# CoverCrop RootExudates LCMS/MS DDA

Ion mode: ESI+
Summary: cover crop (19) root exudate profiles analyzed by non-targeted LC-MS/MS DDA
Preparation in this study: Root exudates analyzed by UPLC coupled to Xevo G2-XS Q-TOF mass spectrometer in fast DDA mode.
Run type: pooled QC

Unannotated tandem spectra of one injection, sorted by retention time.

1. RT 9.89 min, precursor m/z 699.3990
89.060 327
105.071 669
106.073 44
121.063 146
121.070 102
129.071 35
131.078 51
131.087 87
133.087 999
147.079 131
147.087 163
149.097 112
150.101 34
165.092 43
177.113 284
177.130 36
221.141 107
223.116 77
225.126 579
225.136 318
226.127 58
249.129 130
249.139 75
251.142 105
253.148 36
269.149 79
269.161 67
270.160 41
313.180 58
373.209 79
373.228 54
374.221 67
491.288 53
595.351 71
596.365 41
699.408 36

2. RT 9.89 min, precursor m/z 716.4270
89.060 312
105.070 336
121.064 51
131.073 56
131.085 42
133.087 999
134.091 38
147.081 135
149.098 107
165.089 27
175.097 65
177.113 499
221.140 125
223.109 27
223.119 27
225.128 803
226.134 90
249.123 31
249.131 79
251.145 80
265.167 74
269.155 117
309.191 46
311.166 37
313.180 92
327.177 31
329.190 42
373.217 417
374.221 85
417.238 35
491.291 90
595.347 444
596.356 151
655.390 28
699.412 522
700.413 238

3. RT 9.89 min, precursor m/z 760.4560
89.060 248
89.066 51
105.071 353
121.067 52
131.070 61
131.087 93
133.086 999
134.091 43
147.083 131
149.096 93
175.100 62
177.112 453
221.139 162
221.149 56
223.109 48
225.129 832
226.130 95
249.127 64
251.143 99
265.167 130
269.156 88
309.193 82
313.179 66
327.178 42
373.218 505
374.216 94
417.249 53
445.263 51
535.317 46
639.375 325
640.382 112
719.338 495
720.342 204
743.435 979
744.440 441
760.464 980

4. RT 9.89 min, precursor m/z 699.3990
87.047 34
89.060 430
91.056 28
105.070 549
106.074 61
117.090 28
121.065 129
121.074 44
131.072 112
131.087 124
133.086 999
147.081 393
149.098 213
165.091 62
175.102 29
177.107 130
177.117 174
183.108 30
191.110 33
209.120 55
221.137 68
223.114 114
225.128 847
226.128 62
226.141 68
249.128 74
251.144 102
267.132 44
269.156 194
271.158 45
313.180 75
315.183 31
373.221 183
374.222 63
491.286 54
596.358 43

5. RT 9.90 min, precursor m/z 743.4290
89.060 301
89.067 58
105.067 181
105.073 370
105.081 47
121.064 91
131.069 57
131.079 43
131.087 64
133.087 999
147.080 286
149.096 115
165.089 32
175.105 50
177.112 362
193.125 34
221.139 100
223.114 104
225.128 849
226.132 131
233.136 31
249.127 123
251.140 93
251.148 45
265.167 39
269.151 145
313.177 53
327.173 29
373.218 251
374.209 31
374.232 35
445.264 32
535.317 35
639.383 85
640.384 50
703.359 32

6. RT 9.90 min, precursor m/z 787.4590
89.061 201
105.070 336
121.065 68
131.073 96
131.085 75
133.087 881
134.091 70
147.079 125
149.095 104
173.104 37
175.093 52
177.113 427
181.102 39
221.134 43
221.148 50
222.145 42
223.110 78
225.128 999
226.132 106
235.147 36
249.129 169
251.147 55
265.173 57
269.155 85
311.169 51
313.178 92
327.182 35
329.195 46
373.216 470
374.218 91
579.345 43
683.400 68
683.423 53
706.302 44
747.328 41
787.467 46

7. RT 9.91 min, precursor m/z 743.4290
87.045 35
89.061 358
105.071 397
106.075 33
117.093 24
119.052 29
121.064 81
131.070 50
131.087 92
133.087 999
147.081 235
148.083 24
149.096 80
150.105 31
175.105 24
177.113 320
191.107 28
209.129 22
221.143 67
223.115 77
225.128 718
226.131 85
249.129 99
251.146 90
265.169 24
267.141 25
269.152 102
311.164 47
313.180 52
327.172 29
329.191 34
373.217 266
374.220 25
639.370 49
639.403 23
640.388 26

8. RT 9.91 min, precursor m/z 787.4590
87.044 56
89.058 215
89.064 125
90.064 22
105.071 402
121.066 50
121.075 23
131.067 54
131.078 61
131.086 50
133.086 999
134.090 27
147.079 128
147.086 52
149.097 134
165.091 33
175.097 55
177.114 345
221.140 121
223.116 25
225.129 911
226.131 120
249.122 27
249.137 54
251.142 106
252.147 24
265.165 65
269.153 78
309.193 35
311.161 42
313.179 62
329.193 71
353.220 48
373.217 320
374.218 27
683.407 45

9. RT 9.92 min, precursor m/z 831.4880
87.043 46
89.058 136
89.065 167
105.071 355
106.075 38
117.089 25
131.070 60
131.086 101
133.087 999
134.090 34
147.081 179
149.094 105
149.104 37
161.117 28
175.096 53
177.113 411
221.139 109
223.112 64
225.127 755
226.133 148
249.130 95
251.148 69
252.153 27
265.169 38
269.159 38
309.190 40
309.203 26
311.167 37
313.177 84
315.179 28
353.215 35
373.218 302
374.221 117
445.266 26
727.430 48
831.484 96

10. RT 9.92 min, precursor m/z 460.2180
81.071 146
89.058 231
103.060 133
105.070 999
111.047 273
141.058 138
147.082 213
156.076 191
169.087 204
177.121 173
186.092 138
199.105 436
200.105 178
215.084 133
230.110 178
230.121 164
237.065 217
243.118 213
271.150 275
283.188 377
287.153 448
331.175 182
347.166 311
366.182 182
367.161 297
375.189 286
375.207 262
378.674 528
380.128 151
391.184 183
391.195 248
435.216 182

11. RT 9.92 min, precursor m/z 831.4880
89.061 317
105.071 336
117.089 29
131.069 91
131.085 90
133.086 999
147.083 117
149.098 159
175.096 60
177.112 343
178.118 38
193.124 30
219.129 31
221.141 127
223.112 37
225.128 706
226.132 64
249.129 77
251.137 54
251.149 29
265.164 56
267.155 29
269.150 28
269.162 50
309.193 80
311.175 33
313.172 37
313.184 29
329.193 36
353.221 52
373.220 394
374.219 75
397.251 32
417.246 26
727.422 46
831.490 127

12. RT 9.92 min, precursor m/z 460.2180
79.054 200
102.069 224
105.067 482
105.074 999
106.078 195
107.091 224
121.066 273
124.080 195
127.036 502
139.005 239
139.082 302
140.917 244
156.078 227
170.096 360
184.112 287
185.081 419
199.095 229
207.043 234
215.096 214
227.136 385
243.121 214
243.133 278
259.115 244
264.116 185
271.152 263
287.149 278
301.158 209
315.176 195
318.170 273
324.156 224
331.181 185
347.180 263
376.167 346
391.195 224
428.912 253
435.230 252

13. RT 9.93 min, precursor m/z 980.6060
89.062 15
105.069 7
131.071 6
133.086 36
147.081 7
177.114 24
221.141 10
225.128 29
373.216 17
633.333 5
859.502 6
963.568 122
964.572 78
965.576 5
980.594 999

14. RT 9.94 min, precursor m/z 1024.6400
89.060 68
105.072 125
133.087 314
147.081 63
177.115 129
221.138 82
221.149 58
225.131 119
309.196 54
373.221 108
677.376 132
1007.597 999
1008.599 656
1009.610 85

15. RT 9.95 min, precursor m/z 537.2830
103.057 55
105.071 999
106.076 91
133.087 54
133.095 29
144.074 22
147.082 76
147.089 109
149.098 21
173.097 27
177.115 23
251.143 32
481.270 22
497.329 22
537.281 30

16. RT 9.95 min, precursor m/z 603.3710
89.057 69
89.063 99
105.069 999
106.076 152
133.083 131
144.075 88
144.082 57
147.083 69
149.097 81
165.108 55
188.100 51
223.117 50
225.129 117
232.138 66
286.167 69
308.784 141
341.814 56
581.338 56

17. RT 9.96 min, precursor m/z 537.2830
89.056 37
89.066 65
91.050 24
103.059 44
105.069 999
105.075 747
106.072 90
106.078 59
129.074 53
130.077 25
131.088 29
133.087 150
144.076 49
145.065 30
147.082 227
149.095 42
166.083 28
166.091 35
177.112 62
188.098 29
221.136 36
225.127 94
249.133 52
272.066 31
315.189 24
331.186 24
342.041 28
414.201 24
497.291 33
525.294 24

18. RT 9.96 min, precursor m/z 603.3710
90.069 42
105.070 999
106.076 60
121.062 57
121.069 159
133.087 61
133.095 70
144.077 246
147.075 61
147.084 80
149.100 189
166.086 127
177.111 83
203.110 73
221.137 51
221.147 43
225.128 65
256.143 45
311.177 48
366.207 58
466.009 41
570.299 56

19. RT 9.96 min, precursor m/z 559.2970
80.060 26
89.059 42
89.065 61
103.060 54
105.070 999
106.078 96
121.059 33
121.068 66
129.074 36
133.085 73
144.067 27
144.078 39
147.077 39
147.088 120
149.095 73
165.097 30
177.112 61
189.106 35
223.111 40
225.118 45
225.132 63
477.177 40
480.286 44
481.271 41
515.216 29
526.298 31
559.297 70

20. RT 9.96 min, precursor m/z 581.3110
89.058 55
105.071 999
106.072 53
106.077 34
133.086 161
144.078 134
147.078 101
149.095 48
149.103 39
163.086 33
209.133 48
225.128 163
226.121 35
249.126 33
251.137 37
251.150 33
269.154 35
270.150 32
287.146 28
373.217 33
437.977 33
569.324 33

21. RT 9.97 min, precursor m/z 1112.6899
89.063 6
105.070 7
133.085 10
133.094 8
225.128 16
265.172 6
313.189 6
765.423 47
809.442 7
834.613 5
1095.643 25
1095.688 11
1096.653 42
1112.673 999

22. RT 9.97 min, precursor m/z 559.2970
103.054 66
104.070 27
105.070 999
105.078 189
106.074 80
106.081 60
133.086 36
144.076 45
144.084 31
147.085 125
149.096 95
150.101 48
166.092 123
171.094 40
177.114 40
225.127 87
226.139 47
251.140 33
373.225 26
389.219 27
427.261 33
559.289 107

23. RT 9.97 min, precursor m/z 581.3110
89.062 130
103.053 43
105.071 999
106.074 46
117.089 26
121.068 56
133.087 102
144.075 93
147.079 33
149.098 109
157.121 37
165.087 25
166.090 92
177.112 46
225.129 47
226.120 65
235.138 38
251.147 23
257.084 23
261.139 28
269.159 37
277.160 33
389.197 32
418.256 29
563.698 32
567.316 23
570.309 29
581.318 115

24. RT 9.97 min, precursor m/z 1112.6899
133.086 166
177.116 205
219.122 84
295.169 84
373.225 125
495.099 82
549.339 114
593.338 96
765.418 747
766.413 78
1095.644 999
1096.638 445
1096.677 227

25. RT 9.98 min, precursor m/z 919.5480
89.060 286
105.071 331
117.091 31
131.072 120
131.086 69
133.086 999
147.079 47
175.097 120
177.112 543
219.120 42
219.130 59
221.139 128
223.113 43
225.128 386
226.132 39
251.144 120
265.160 31
265.170 48
269.155 90
309.190 67
311.166 46
313.183 104
327.176 32
329.193 68
353.211 36
373.218 557
374.220 84
397.242 41
397.260 49
401.240 33
417.247 76
418.246 29
815.486 122
816.509 28
903.541 51
919.540 154

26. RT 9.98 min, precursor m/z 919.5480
87.042 39
89.061 277
105.070 310
117.089 40
131.070 84
131.086 63
133.086 999
134.090 56
147.082 49
175.096 120
177.113 666
219.124 72
221.140 152
225.129 381
226.132 42
251.143 152
265.166 133
269.153 91
309.184 31
309.197 33
313.181 82
327.178 51
329.190 69
353.217 78
373.218 615
374.220 142
397.250 52
401.230 40
401.246 34
417.239 37
815.477 144
816.472 31
816.504 53
876.521 32
903.529 100
919.535 252

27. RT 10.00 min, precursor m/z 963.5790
87.047 62
89.059 225
89.064 130
105.071 379
117.089 91
131.069 100
131.079 72
131.089 86
133.086 999
134.089 71
175.097 227
177.113 731
219.122 100
221.140 319
225.128 347
251.149 175
265.165 196
269.151 126
309.192 153
311.169 91
313.181 116
327.171 53
329.190 85
353.216 104
357.207 60
373.217 664
374.221 138
401.240 64
417.242 110
441.265 56
441.282 53
485.295 53
859.503 193
860.505 59
947.560 200
963.571 568

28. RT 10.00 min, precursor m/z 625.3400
89.060 80
89.065 50
103.055 59
105.070 999
106.074 68
131.086 50
133.086 113
144.076 130
144.087 30
148.091 22
149.095 40
165.088 41
166.089 131
177.112 70
188.103 68
204.109 30
209.134 24
210.119 31
217.114 45
223.115 29
225.127 101
226.118 54
248.131 56
256.135 39
261.139 24
278.153 27
300.160 25
330.678 25
373.207 25
374.224 22
589.315 21
592.311 22
613.340 43

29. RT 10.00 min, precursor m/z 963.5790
87.045 71
89.062 266
105.070 320
117.091 65
131.070 107
133.086 999
175.096 92
177.113 471
219.127 52
221.133 66
221.145 133
225.132 198
251.139 64
251.152 90
252.146 44
265.166 186
269.155 122
295.168 42
295.186 41
309.187 86
309.203 46
313.184 49
329.189 52
353.219 103
355.220 45
373.219 427
374.214 70
374.230 62
397.248 77
417.245 100
614.838 60
615.342 48
859.512 103
860.507 44
947.562 143
963.571 349

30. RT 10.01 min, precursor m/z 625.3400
89.060 89
89.069 25
105.070 999
106.070 30
106.076 30
121.071 24
131.086 39
133.088 134
144.076 190
147.077 29
147.085 52
166.087 49
166.097 45
173.105 27
177.113 70
188.100 55
204.107 34
210.112 38
225.127 85
226.119 41
248.131 31
256.133 35
278.148 21
330.181 25
625.334 107

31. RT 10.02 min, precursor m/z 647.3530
89.061 114
103.055 28
105.070 999
106.074 47
106.083 26
121.063 44
133.085 108
133.095 37
144.079 258
149.101 27
166.091 225
177.112 69
182.099 48
188.101 57
188.112 26
204.107 70
209.128 29
210.116 39
221.138 41
225.131 100
232.129 29
251.149 34
256.138 27
261.129 25
278.150 45
330.188 29
373.227 47
647.361 228

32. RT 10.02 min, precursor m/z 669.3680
89.061 145
105.071 999
106.072 36
121.066 83
133.087 198
144.078 397
147.081 44
163.080 32
166.090 229
177.115 108
188.100 83
204.104 58
204.115 43
209.129 73
210.122 38
225.118 43
225.130 107
226.114 47
226.131 38
243.119 32
251.144 45
269.157 58
308.164 44
330.179 33
330.689 49
373.215 59
374.215 35
613.347 35
636.345 83
643.337 38
657.375 49
669.368 185

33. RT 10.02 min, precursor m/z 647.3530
89.060 113
103.053 34
103.065 29
105.071 999
106.075 39
131.087 34
133.082 78
133.089 122
144.078 162
147.081 50
149.097 33
166.090 166
177.108 44
177.115 49
188.103 82
204.106 41
210.116 76
225.125 113
226.115 26
234.124 26
248.130 30
269.159 28
286.155 27
308.168 35
373.223 31
533.978 31
647.361 219

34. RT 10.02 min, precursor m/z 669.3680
89.059 77
89.067 40
105.071 999
106.077 70
121.065 35
121.071 34
131.083 43
131.094 36
133.086 198
144.071 51
144.079 181
147.080 53
166.090 183
177.114 129
188.105 111
204.105 36
209.129 39
210.114 73
217.113 37
225.126 61
225.135 36
226.124 37
232.136 33
234.122 29
239.125 31
256.145 61
269.156 29
286.151 36
292.163 31
308.161 36
308.674 31
373.211 80
504.778 33
613.352 31
669.375 179

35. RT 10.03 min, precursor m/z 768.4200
105.069 5
133.084 6
177.111 7
593.332 7
768.424 999

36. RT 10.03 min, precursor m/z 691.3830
89.058 127
89.065 235
105.070 999
106.073 68
133.076 70
133.088 412
133.102 89
144.077 446
147.081 61
166.088 308
188.095 72
188.104 182
210.112 116
218.122 63
221.144 80
225.132 254
226.125 103
249.132 59
261.134 68
269.154 88
278.155 91
286.154 89
300.158 61
336.240 57
352.199 83
435.229 63
555.300 58
569.327 58
577.306 99
581.933 68
658.362 125
658.865 229
691.390 154

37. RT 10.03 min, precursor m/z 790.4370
105.071 8
117.093 14
133.084 10
175.130 6
175.141 6
291.219 6
443.205 5
790.439 999

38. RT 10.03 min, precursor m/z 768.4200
768.424 999

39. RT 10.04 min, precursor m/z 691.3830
89.062 215
105.070 999
105.076 307
106.079 103
121.063 127
121.070 180
131.083 125
133.087 564
144.075 390
144.082 271
166.091 712
177.121 159
180.124 174
188.100 379
210.119 176
226.115 179
226.132 192
251.142 109
256.140 164
278.146 146
278.162 190
286.144 101
330.184 205
373.218 148
374.201 109
409.211 134
577.300 162
611.328 103
619.877 164
648.293 136
658.346 162
658.376 170
658.851 122
691.375 318

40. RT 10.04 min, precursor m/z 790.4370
117.094 5
117.100 7
175.143 6
227.198 6
227.208 17
443.210 6
444.215 5
615.328 12
773.560 6
790.439 999
